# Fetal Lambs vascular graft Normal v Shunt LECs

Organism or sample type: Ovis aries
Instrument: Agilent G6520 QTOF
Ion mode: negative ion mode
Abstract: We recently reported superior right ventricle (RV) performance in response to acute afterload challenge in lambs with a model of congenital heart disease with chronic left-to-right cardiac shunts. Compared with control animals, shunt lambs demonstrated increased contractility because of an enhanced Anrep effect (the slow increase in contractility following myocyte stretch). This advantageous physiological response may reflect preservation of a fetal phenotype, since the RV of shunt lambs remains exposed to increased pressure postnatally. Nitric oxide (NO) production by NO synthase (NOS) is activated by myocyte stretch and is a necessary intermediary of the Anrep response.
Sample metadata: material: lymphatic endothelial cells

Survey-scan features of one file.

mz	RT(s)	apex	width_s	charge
252.904	1047	1.3e3	71	-
272.886	1050	1.3e3	9	-
194.987	1050	9.3e2	14	-
416.266	1050	8.0e2	39	-
199.167	1051	9.7e2	8	-
198.958	1051	9.1e2	24	-
354.850	1051	8.2e2	5	-
436.861	1052	1.0e3	9	-
422.841	1054	8.2e2	10	-
1031.011	1054	8.1e2	24	-
440.026	1055	8.0e2	12	-
122.967	1056	1.4e3	50	-
305.215	1057	9.0e2	9	-
416.810	1057	8.5e2	15	-
410.853	1058	1.2e3	23	-
251.018	1058	9.1e2	45	-
256.237	1060	1.2e3	43	-
434.298	1060	9.3e2	43	-
390.251	1060	8.7e2	31	-
143.107	1061	1.6e3	31	-
265.146	1061	1.3e3	27	-
310.905	1061	9.9e2	9	-
276.945	1061	8.7e2	10	-
156.947	1061	8.3e2	19	-
440.853	1062	8.7e2	71	-
412.839	1063	1.2e3	6	-
236.004	1064	8.1e2	5	-
406.858	1066	8.3e2	5	-
233.044	1067	9.0e2	91	-
222.024	1068	8.7e2	53	-
173.957	1069	1.6e3	99	-
291.991	1069	8.8e2	12	-
156.944	1071	9.1e2	6	-
171.138	1072	1.6e3	64	-
276.946	1073	8.6e2	13	-
396.217	1073	8.3e2	42	-
176.045	1074	1.3e3	102	-
436.858	1074	1.2e3	25	-
581.367	1074	1.0e3	158	-
412.830	1075	1.5e3	39	-
352.855	1075	1.1e3	35	-
422.849	1075	1.0e3	20	-
196.881	1076	1.0e3	29	-
280.236	1077	8.7e2	32	-
534.804	1077	8.1e2	16	-
284.265	1078	9.8e2	27	-
407.278	1079	1.1e3	32	-
305.217	1079	8.4e2	31	-
473.269	1079	8.0e2	22	-
325.183	1080	9.8e2	22	-
192.883	1081	1.5e3	51	-
282.251	1081	1.5e3	174	-
116.961	1082	1.6e3	128	-
265.147	1082	1.3e3	21	-
310.900	1082	1.1e3	31	-
997.015	1083	8.3e2	39	-
234.921	1084	8.8e2	18	-
233.042	1085	9.5e2	11	-
278.943	1085	9.3e2	72	-
429.246	1085	8.4e2	43	-
136.871	1086	1.2e3	62	-
225.010	1087	9.5e2	9	-
129.089	1087	8.0e2	9	-
390.253	1088	8.7e2	43	-
168.835	1089	8.0e2	73	-
297.001	1090	1.5e3	12	-
256.235	1090	1.3e3	41	-
280.239	1090	8.5e2	9	-
807.996	1092	1.1e3	17	-
396.220	1092	8.4e2	5	-
434.295	1093	9.6e2	42	-
440.856	1093	8.2e2	35	-
406.861	1094	9.1e2	11	-
216.922	1094	8.2e2	21	-
233.044	1095	8.9e2	7	-
408.858	1098	1.3e3	106	-
691.974	1098	1.3e3	429	-
407.281	1098	1.1e3	17	-
198.958	1098	9.3e2	9	-
379.989	1099	1.6e3	16	-
90.019	1099	1.4e3	13	-
456.966	1100	1.5e3	20	-
380.989	1100	1.4e3	18	-
129.019	1100	1.3e3	13	-
431.112	1100	1.2e3	14	-
89.043	1101	1.0e3	17	-
111.008	1101	1.0e3	12	-
172.830	1101	9.4e2	68	-
372.971	1101	9.2e2	20	-
199.170	1102	1.3e3	101	-
194.879	1103	1.4e3	14	-
117.019	1103	1.2e3	11	-
223.021	1103	1.0e3	24	-
867.007	1103	8.3e2	20	-
294.997	1104	1.2e3	15	-
309.507	1105	8.3e2	12	-
1015.990	1106	8.5e2	69	-
407.277	1107	1.0e3	27	1
396.216	1107	1.0e3	35	-
291.198	1107	9.0e2	37	-
251.015	1107	8.8e2	11	-
303.005	1107	8.5e2	6	-
176.044	1108	1.0e3	24	-
473.264	1108	8.0e2	6	-
256.897	1109	1.2e3	87	-
276.946	1109	1.1e3	43	-
311.170	1109	8.7e2	23	-
447.274	1109	8.2e2	4	-
194.988	1109	8.0e2	7	-
134.874	1110	1.1e3	70	-
180.860	1110	9.8e2	30	-
422.844	1111	1.1e3	21	-
325.186	1111	9.4e2	13	-
264.038	1111	8.8e2	7	-
236.005	1111	8.2e2	5	-
143.107	1112	1.6e3	43	-
194.937	1112	1.5e3	27	-
866.005	1112	1.5e3	51	-
410.851	1112	1.5e3	52	1
426.834	1112	9.9e2	87	-
434.873	1112	9.8e2	8	-
192.885	1113	1.2e3	8	-
265.150	1113	9.8e2	16	-
1031.980	1114	1.3e3	128	-
807.990	1114	1.3e3	158	-
883.001	1114	9.4e2	66	-
196.978	1115	1.3e3	9	-
459.289	1115	8.5e2	15	-
310.902	1115	8.4e2	10	-
424.836	1116	1.2e3	139	-
305.218	1116	8.4e2	14	-
406.861	1116	8.2e2	22	-
254.899	1119	1.5e3	12	-
440.852	1119	9.5e2	16	-
141.016	1120	1.4e3	42	-
352.852	1120	1.1e3	17	-
161.004	1120	9.7e2	8	-
434.862	1120	8.9e2	7	-
282.250	1121	1.4e3	10	-
412.833	1121	1.3e3	37	1
325.180	1121	1.1e3	11	-
350.843	1121	9.1e2	13	-
340.944	1122	1.1e3	10	-
265.035	1122	8.0e2	42	-
474.842	1123	1.5e3	16	-
278.944	1123	8.7e2	10	-
192.882	1124	1.5e3	20	-
1031.014	1124	1.0e3	63	-
1176.232	1124	9.2e2	157	-
473.267	1124	8.9e2	11	-
233.043	1124	8.6e2	27	-
209.006	1125	1.4e3	41	-
978.977	1125	1.1e3	15	-
115.075	1125	9.8e2	85	-
325.184	1135	1.0e3	73	-
138.939	1135	8.5e2	34	-
534.806	1135	8.3e2	5	-
276.947	1136	1.1e3	10	-
192.882	1136	1.1e3	10	-
209.005	1136	9.4e2	6	-
354.849	1136	8.0e2	6	-
171.138	1137	1.5e3	154	-
397.860	1137	1.0e3	8	-
201.026	1137	9.7e2	5	-
396.219	1137	9.3e2	4	-
447.274	1137	8.2e2	7	-
434.868	1138	1.1e3	7	-
443.254	1138	9.6e2	9	-
256.899	1139	1.1e3	14	-
407.280	1140	1.2e3	41	-
311.170	1140	9.3e2	14	-
440.861	1142	8.1e2	11	-
122.967	1143	1.4e3	24	-
167.978	1144	1.3e3	11	-
245.956	1144	8.4e2	10	-
401.909	1144	8.4e2	9	-
156.942	1145	1.6e3	14	-
323.929	1145	1.4e3	8	-
251.016	1145	1.1e3	36	-
148.965	1145	1.1e3	10	-
284.265	1145	8.6e2	20	-
243.967	1145	8.5e2	9	-
192.886	1146	1.4e3	12	-
410.852	1146	1.3e3	20	-
196.878	1146	1.2e3	18	-
440.855	1146	1.2e3	15	-
170.832	1146	1.1e3	72	-
226.943	1146	1.1e3	12	-
209.008	1146	8.7e2	8	-
400.908	1147	1.6e3	8	-
252.903	1147	1.2e3	44	-
473.268	1147	8.7e2	7	-
424.841	1147	8.2e2	12	-
192.882	1148	1.5e3	42	-
174.954	1148	1.5e3	16	-
234.918	1149	1.1e3	17	-
323.933	1149	1.0e3	9	-
278.947	1149	9.4e2	13	-
301.007	1150	1.4e3	13	-
158.923	1150	9.1e2	15	-
115.078	1150	8.9e2	6	-
116.025	1151	1.5e3	28	-
422.845	1151	9.0e2	53	-
280.236	1151	8.7e2	19	-
280.939	1152	8.5e2	7	-
476.841	1153	1.2e3	9	-
436.053	1153	1.0e3	10	-
265.032	1153	9.3e2	14	-
250.018	1153	8.5e2	34	-
414.851	1154	1.3e3	9	-
223.023	1154	1.1e3	53	-
519.014	1154	1.1e3	10	-
434.882	1154	8.9e2	13	-
440.861	1155	1.0e3	5	-
439.040	1155	9.5e2	12	-
503.991	1155	9.3e2	7	-
395.866	1156	1.1e3	14	-
422.853	1156	9.6e2	8	-
201.023	1156	9.6e2	6	-
209.004	1156	9.5e2	20	-
227.201	1156	9.0e2	26	-
176.927	1156	9.0e2	28	-
337.897	1156	8.1e2	7	-
807.989	1157	1.2e3	66	-
222.028	1157	1.2e3	76	-
136.871	1157	1.1e3	73	-
397.862	1158	1.6e3	26	-
434.292	1158	9.6e2	10	-
370.868	1158	9.1e2	10	-
691.970	1159	9.1e2	10	-
256.897	1160	1.0e3	34	-
265.147	1160	9.4e2	33	-
129.091	1160	9.1e2	52	-
978.973	1160	8.6e2	39	-
311.168	1161	1.0e3	140	-
434.873	1161	9.1e2	15	-
1031.981	1163	1.4e3	385	-
301.000	1163	1.2e3	38	-
424.838	1163	9.0e2	37	-
122.968	1164	1.5e3	22	-
199.170	1164	1.1e3	64	-
396.217	1164	9.7e2	22	-
410.854	1165	1.2e3	10	-
265.037	1165	1.0e3	30	-
473.264	1165	8.8e2	19	-
310.901	1166	1.4e3	30	-
256.901	1166	8.6e2	13	-
434.298	1167	8.3e2	23	-
496.885	1168	8.1e2	13	-
176.045	1169	1.3e3	39	-
498.878	1169	8.1e2	47	-
436.859	1170	1.4e3	49	-
440.861	1170	1.2e3	9	1
449.289	1172	9.3e2	37	-
172.830	1173	9.8e2	50	-
390.249	1173	8.3e2	25	-
201.026	1174	1.1e3	16	-
256.237	1174	1.1e3	23	-
286.912	1175	9.1e2	18	-
233.045	1176	9.0e2	10	-
138.941	1176	8.5e2	13	-
276.947	1177	1.2e3	35	-
158.918	1178	8.5e2	16	-
429.245	1178	8.5e2	44	-
581.367	1179	1.1e3	100	-
410.851	1180	1.4e3	14	-
186.976	1180	8.6e2	39	-
866.004	1181	1.4e3	117	-
278.943	1181	1.2e3	114	-
310.900	1182	1.3e3	25	-
194.892	1184	1.6e3	10	-
196.886	1184	1.0e3	8	-
186.973	1184	9.9e2	17	-
398.859	1185	1.4e3	39	-
407.279	1185	1.2e3	44	-
176.928	1185	9.6e2	25	-
227.198	1185	9.6e2	16	-
265.150	1185	8.2e2	16	-
436.861	1186	1.6e3	18	-
243.968	1186	8.0e2	44	-
115.076	1189	1.1e3	35	-
1031.013	1189	9.6e2	110	-
122.969	1189	9.1e2	14	-
305.221	1190	8.6e2	29	-
192.885	1191	1.4e3	13	-
473.846	1191	1.2e3	43	-
294.890	1191	8.8e2	55	3
291.199	1191	8.7e2	10	-
254.903	1192	1.5e3	10	-
338.895	1192	1.1e3	35	-
265.148	1192	9.5e2	31	-
414.865	1193	1.7e3	7	-
390.253	1193	9.6e2	25	-
208.934	1193	8.0e2	33	-
274.883	1194	9.6e2	19	-
434.869	1195	9.0e2	12	-
252.906	1197	1.1e3	25	-
191.015	1197	1.0e3	25	-
422.844	1197	9.6e2	17	-
438.856	1198	1.6e3	52	-
396.217	1198	1.0e3	137	-
116.026	1198	1.0e3	11	-
251.018	1198	9.4e2	28	-
414.547	1199	1.3e3	11	-
424.838	1199	9.5e2	53	-
280.238	1199	8.2e2	6	-
436.864	1201	1.4e3	15	-
198.955	1201	1.2e3	8	-
282.255	1203	1.3e3	16	-
535.807	1203	9.9e2	78	-
305.213	1203	9.5e2	7	-
291.196	1203	9.5e2	9	-
227.202	1203	9.3e2	24	-
325.186	1203	8.6e2	27	-
447.267	1203	8.0e2	11	-
408.860	1204	1.5e3	72	-
463.994	1204	1.3e3	12	-
256.237	1204	1.3e3	40	-
440.864	1204	1.1e3	8	-
776.102	1206	9.8e2	8	-
280.943	1206	8.1e2	14	-
414.856	1207	1.7e3	29	-
354.852	1207	9.7e2	34	-
406.864	1207	9.3e2	96	-
473.268	1208	8.4e2	13	-
257.920	1208	8.4e2	25	-
387.551	1209	1.1e3	11	-
176.927	1209	8.2e2	9	-
192.883	1210	1.6e3	54	-
410.855	1210	1.6e3	46	1
252.902	1210	1.3e3	22	-
122.967	1211	9.8e2	43	-
196.883	1212	1.3e3	13	-
161.004	1212	8.7e2	30	-
234.924	1212	8.6e2	20	-
201.024	1213	1.2e3	50	-
256.899	1214	1.2e3	35	-
233.924	1214	9.5e2	58	-
233.039	1214	8.5e2	11	-
440.860	1215	1.3e3	16	-
191.009	1216	9.1e2	6	-
293.890	1216	9.1e2	66	-
243.967	1216	8.8e2	63	-
284.267	1216	8.7e2	61	-
265.036	1217	1.2e3	45	-
434.874	1217	9.6e2	8	-
250.020	1217	8.1e2	7	-
177.037	1217	8.1e2	6	-
251.016	1218	9.4e2	90	-
552.815	1218	8.2e2	67	-
311.165	1219	9.0e2	9	-
422.847	1219	8.9e2	18	-
338.897	1220	1.3e3	50	-
256.896	1220	1.1e3	24	-
294.890	1221	9.5e2	24	3
780.034	1224	1.4e3	11	-
325.187	1224	1.0e3	5	-
218.924	1224	9.5e2	59	-
250.015	1224	8.1e2	7	-
440.862	1225	1.4e3	11	-
274.879	1225	1.1e3	14	-
264.031	1225	9.5e2	8	-
280.941	1225	8.5e2	9	-
252.903	1226	1.0e3	13	-
186.976	1226	9.8e2	15	-
276.945	1227	1.3e3	47	-
227.200	1227	9.9e2	37	-
280.239	1227	9.2e2	5	-
358.875	1227	8.4e2	71	-
416.877	1227	8.3e2	7	-
265.033	1230	1.0e3	11	-
138.937	1230	9.4e2	15	-
274.883	1230	9.2e2	7	-
407.279	1231	1.2e3	52	-
191.012	1231	1.1e3	10	-
434.297	1232	1.1e3	40	-
1176.231	1232	8.8e2	119	1
250.020	1233	1.1e3	20	-
434.866	1233	9.4e2	6	-
448.882	1233	8.6e2	64	-
691.969	1234	9.8e2	9	-
416.265	1234	9.0e2	16	-
286.912	1235	1.1e3	56	-
276.945	1236	1.7e3	43	-
186.973	1236	1.2e3	9	-
908.051	1237	1.6e3	126	-
257.920	1239	8.9e2	6	-
265.039	1240	1.1e3	14	-
252.905	1240	1.1e3	12	-
291.199	1240	9.6e2	36	-
253.029	1240	9.0e2	35	-
436.859	1241	1.5e3	44	-
234.919	1241	1.0e3	8	-
594.776	1241	9.2e2	41	-
282.251	1242	1.5e3	172	-
201.026	1242	1.3e3	21	-
233.924	1242	1.2e3	36	-
209.005	1242	1.1e3	76	-
199.169	1242	1.0e3	49	-
438.854	1243	1.5e3	41	-
